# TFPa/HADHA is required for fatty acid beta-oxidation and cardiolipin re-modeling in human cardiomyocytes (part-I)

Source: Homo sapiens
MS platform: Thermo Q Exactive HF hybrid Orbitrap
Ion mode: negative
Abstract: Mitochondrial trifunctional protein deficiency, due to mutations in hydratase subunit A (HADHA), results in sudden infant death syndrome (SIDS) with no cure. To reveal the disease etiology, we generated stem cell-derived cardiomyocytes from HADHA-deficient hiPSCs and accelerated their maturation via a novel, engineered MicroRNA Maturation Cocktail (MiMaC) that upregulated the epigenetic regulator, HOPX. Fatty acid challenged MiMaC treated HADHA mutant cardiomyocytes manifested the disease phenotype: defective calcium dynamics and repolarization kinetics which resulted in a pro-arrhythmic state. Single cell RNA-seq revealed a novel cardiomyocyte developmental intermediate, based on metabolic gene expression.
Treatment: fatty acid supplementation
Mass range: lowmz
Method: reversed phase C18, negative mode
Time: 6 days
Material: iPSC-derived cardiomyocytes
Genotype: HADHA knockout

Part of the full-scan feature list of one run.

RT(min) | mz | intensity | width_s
1.20 | 156.9800 | 1.4e5 | 9
1.20 | 116.0694 | 1.3e5 | 3
1.21 | 134.8935 | 6.5e5 | 3
1.21 | 212.1280 | 5.1e5 | 2
1.21 | 122.0347 | 2.9e5 | 3
1.21 | 532.2658 | 2.0e5 | 4
1.21 | 162.8382 | 1.3e5 | 10
1.22 | 116.9275 | 1.0e6 | 3
1.22 | 143.9145 | 6.7e5 | 20
1.22 | 554.3464 | 1.7e5 | 4
1.22 | 212.1307 | 7.5e5 | 11
1.22 | 212.0589 | 3.3e5 | 12
1.24 | 251.2016 | 4.0e5 | 5
1.24 | 277.2173 | 2.9e5 | 5
1.24 | 118.0398 | 5.5e5 | 25
1.24 | 132.0192 | 5.3e5 | 9
1.24 | 305.2486 | 1.8e5 | 3
1.25 | 438.3590 | 1.3e5 | 5
1.26 | 301.1597 | 4.6e5 | 4
1.26 | 356.2807 | 3.0e5 | 6
1.26 | 550.3367 | 1.5e5 | 5
1.26 | 220.1187 | 1.5e5 | 4
1.26 | 301.2384 | 1.4e5 | 4
1.27 | 422.3278 | 6.0e5 | 5
1.27 | 540.3519 | 2.2e5 | 5
1.27 | 212.0523 | 1.5e5 | 16
1.27 | 144.1019 | 1.3e5 | 4
1.27 | 158.1177 | 1.3e5 | 4
1.28 | 468.3331 | 4.1e5 | 5
1.28 | 414.3591 | 2.9e5 | 4
1.28 | 354.3377 | 2.8e5 | 4
1.28 | 434.3043 | 1.6e5 | 5
1.28 | 165.0401 | 1.5e5 | 6
1.28 | 512.3209 | 1.5e5 | 4
1.28 | 444.3331 | 1.0e6 | 4
1.28 | 398.3275 | 7.5e5 | 4
1.28 | 106.0398 | 6.5e5 | 10
1.28 | 212.1344 | 4.2e5 | 3
1.28 | 526.3362 | 3.0e5 | 5
1.28 | 188.0920 | 1.7e5 | 4
